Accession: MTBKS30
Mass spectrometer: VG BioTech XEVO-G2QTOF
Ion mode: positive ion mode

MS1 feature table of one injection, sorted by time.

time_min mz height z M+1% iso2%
5.94 537.218 4.2e2 - - -
5.95 512.192 1.2e3 - - -
5.95 528.193 4.2e2 - - -
5.95 661.396 8.0e2 - - -
5.95 485.211 5.6e2 - - -
5.95 927.448 5.2e2 1 48 -
5.95 892.445 5.9e2 - - -
5.95 528.202 5.0e2 - - -
5.95 909.429 9.6e2 - - -
5.95 625.377 5.4e2 1 47 -
5.95 529.201 8.2e2 - - -
5.96 891.431 9.6e2 - - -
5.96 910.451 6.8e2 1 37 -
5.96 691.229 8.9e2 - - -
5.96 537.215 6.6e2 - - -
5.96 891.449 9.1e2 - - -
5.96 537.208 4.4e2 - - -
5.97 643.401 7.0e2 - - -
5.97 484.193 6.4e2 - - -
5.97 600.295 8.6e2 - - -
5.97 111.021 8.5e2 - - -
5.97 565.193 7.1e2 - - -
5.97 663.274 4.3e2 - - -
5.98 611.155 6.5e2 - - -
5.98 662.261 1.3e3 - - -
5.98 565.185 6.6e2 - - -
5.99 565.220 4.6e2 - - -
5.99 663.251 5.0e2 - - -
5.99 600.303 6.9e2 - - -
5.99 483.212 6.7e2 - - -
5.99 158.003 4.2e2 - - -
6.00 484.203 5.2e2 - - -
6.00 287.235 5.5e2 - - -
6.00 662.288 5.9e2 - - -
6.01 565.210 7.0e2 - - -
6.01 610.183 5.7e2 - - -
6.01 600.296 5.0e2 - - -
6.01 527.190 5.3e2 - - -
6.01 662.244 5.9e2 - - -
6.02 158.960 7.1e2 - - -
6.02 1091.324 4.2e2 - - -
6.02 645.412 1.1e3 1 31 -
6.02 287.238 6.1e2 - - -
6.02 573.256 5.7e2 - - -
6.03 397.347 7.9e2 1 30 -
6.03 573.250 4.9e2 - - -
6.03 929.469 9.8e2 - - -
6.03 483.200 6.6e2 - - -
6.03 269.225 5.8e2 - - -
6.03 566.164 5.6e2 - - -
6.03 158.002 4.5e2 - - -
6.03 1019.362 4.4e2 1 44 -
6.03 546.226 4.3e2 - - -
6.03 929.488 9.5e2 - - -
6.03 211.135 6.1e2 - - -
6.03 512.199 4.4e2 - - -
6.03 1070.402 1.1e3 1 63 -
6.03 512.185 5.2e2 - - -
6.04 211.131 1.1e3 - - -
6.04 930.475 5.9e2 1 42 -
6.04 302.568 4.3e2 - - -
6.04 609.178 7.9e2 - - -
6.04 523.214 5.0e2 - - -
6.04 397.354 5.6e2 - - -
6.04 550.224 4.8e2 - - -
6.04 193.115 4.2e2 - - -
6.04 379.337 1.2e3 - - -
6.04 303.568 5.6e2 - - -
6.04 1018.370 6.5e2 - - -
6.05 493.172 7.1e2 - - -
6.05 380.346 4.2e2 - - -
6.05 929.468 8.7e2 - - -
6.05 526.206 5.1e2 - - -
6.05 572.240 1.4e3 1 25 -
6.05 564.196 7.1e2 1 54 -
6.05 287.234 5.1e2 - - -
6.05 634.308 4.8e2 - - -
6.05 611.266 4.6e2 1 38 -
6.05 397.345 4.6e2 - - -
6.05 493.186 7.1e2 - - -
6.05 133.103 4.2e2 - - -
6.06 572.253 1.2e3 - - -
6.06 163.038 4.2e2 - - -
6.06 558.238 4.7e2 - - -
6.06 930.488 4.6e2 - - -
6.06 212.135 4.2e2 - - -
6.06 193.122 1.3e3 1 19 -
6.06 133.098 4.9e2 - - -
6.06 301.218 5.2e2 - - -
6.07 151.111 6.5e2 1 19 -
6.07 133.101 6.4e2 - - -
6.07 623.184 9.0e2 - - -
6.07 158.961 7.2e2 - - -
6.08 503.212 6.8e2 - - -
6.08 616.297 4.1e2 - - -
6.08 579.232 4.8e2 - - -
6.08 441.306 7.6e2 - - -
6.08 572.246 6.3e2 - - -
6.09 606.237 4.9e2 1 49 -
6.09 579.225 4.5e2 - - -
6.09 624.192 7.9e2 - - -
6.09 629.266 4.7e2 - - -
6.09 503.205 6.6e2 1 40 -
6.10 628.257 1.2e3 - - -
6.10 441.299 8.9e2 1 31 -
6.10 622.195 6.5e2 - - -
6.11 497.235 4.8e2 - - -
6.11 622.205 6.2e2 - - -
6.11 634.309 6.1e2 - - -
6.12 110.020 4.4e2 - - -
6.12 616.286 4.6e2 - - -
6.12 539.225 5.3e2 - - -
6.13 540.216 4.4e2 - - -
6.13 158.961 8.3e2 - - -
6.13 540.206 5.0e2 - - -
6.13 616.287 6.0e2 - - -
6.13 557.220 4.3e2 - - -
6.14 158.003 6.5e2 - - -
6.15 616.300 4.2e2 - - -
6.16 497.213 4.6e2 - - -
6.16 497.223 5.4e2 - - -
6.16 623.218 5.8e2 - - -
6.16 453.263 5.5e2 - - -
6.16 634.294 9.4e2 1 42 -
6.17 635.299 5.1e2 1 25 -
6.18 459.308 5.9e2 - - -
6.18 453.266 5.0e2 - - -
6.18 510.184 6.8e2 - - -
6.18 603.182 4.5e2 1 49 -
6.18 459.299 4.5e2 - - -
6.19 510.176 6.6e2 - - -
6.19 585.183 5.5e2 - - -
6.19 603.196 4.4e2 - - -
6.19 634.306 1.1e3 - - -
6.19 226.179 8.3e2 - - -
6.19 110.019 4.2e2 - - -
6.19 616.294 6.7e2 1 48 21
6.19 567.153 7.9e2 - - -
6.19 688.262 6.0e2 - - -
6.20 567.165 7.3e2 - - -
6.20 546.237 1.3e3 - - -
6.21 226.181 9.4e2 - - -
6.21 441.298 6.0e2 - - -
6.21 423.290 4.2e2 - - -
6.21 453.259 5.1e2 - - -
6.21 541.206 1.1e3 - - -
6.21 574.265 5.0e2 1 56 -
6.21 689.352 4.7e2 - - -
6.22 441.303 5.5e2 - - -
6.22 671.341 4.9e2 1 50 -
6.22 547.234 4.4e2 - - -
6.23 639.174 1.3e3 1 27 -
6.23 158.965 4.9e2 - - -
6.23 675.225 1.1e3 - - -
6.23 635.310 4.3e2 - - -
6.24 158.959 5.0e2 - - -
6.24 512.193 1.2e3 - - -
6.24 639.187 9.9e2 - - -
6.24 158.002 6.0e2 - - -
6.24 509.176 5.3e2 - - -
6.24 640.180 4.5e2 - - -
6.27 634.302 9.4e2 - - -
6.27 691.247 4.8e2 1 64 -
6.27 646.271 4.7e2 - - -
6.27 453.265 4.5e2 - - -
6.27 712.195 4.3e2 - - -
6.27 158.005 4.7e2 - - -
6.29 423.288 5.9e2 - - -
6.30 689.350 4.5e2 - - -
6.30 675.242 4.5e2 - - -
6.32 423.291 1.3e3 - - -
6.32 675.234 5.1e2 1 44 -
6.32 616.283 5.0e2 - - -
6.32 1071.398 8.9e2 - - -
6.32 709.357 5.7e2 - - -
6.33 573.248 4.8e2 - - -
6.33 1092.305 4.9e2 - - -
6.33 441.302 4.2e2 1 27 19
6.34 303.565 8.7e2 2 29 -
6.34 158.961 7.2e2 - - -
6.34 526.208 5.9e2 - - -
6.34 1093.329 4.9e2 - - -
6.34 1075.344 5.0e2 - - -
6.34 302.568 5.4e2 - - -
6.34 572.270 4.4e2 - - -
6.34 1072.405 7.2e2 - - -
6.34 302.566 4.7e2 - - -
6.34 1018.341 4.7e2 - - -
6.34 1018.358 5.9e2 - - -
6.34 303.563 8.2e2 - - -
6.35 1017.333 7.0e2 - - -
6.35 565.158 1.1e3 - - -
6.35 708.346 4.5e2 - - -
6.35 1071.420 9.7e2 1 38 -
6.35 1071.369 5.7e2 - - -
6.35 324.095 5.0e2 2 24 -
6.35 1072.386 4.8e2 - - -
6.35 1017.375 4.3e2 - - -
6.37 573.252 4.3e2 - - -
6.37 545.208 6.8e2 - - -
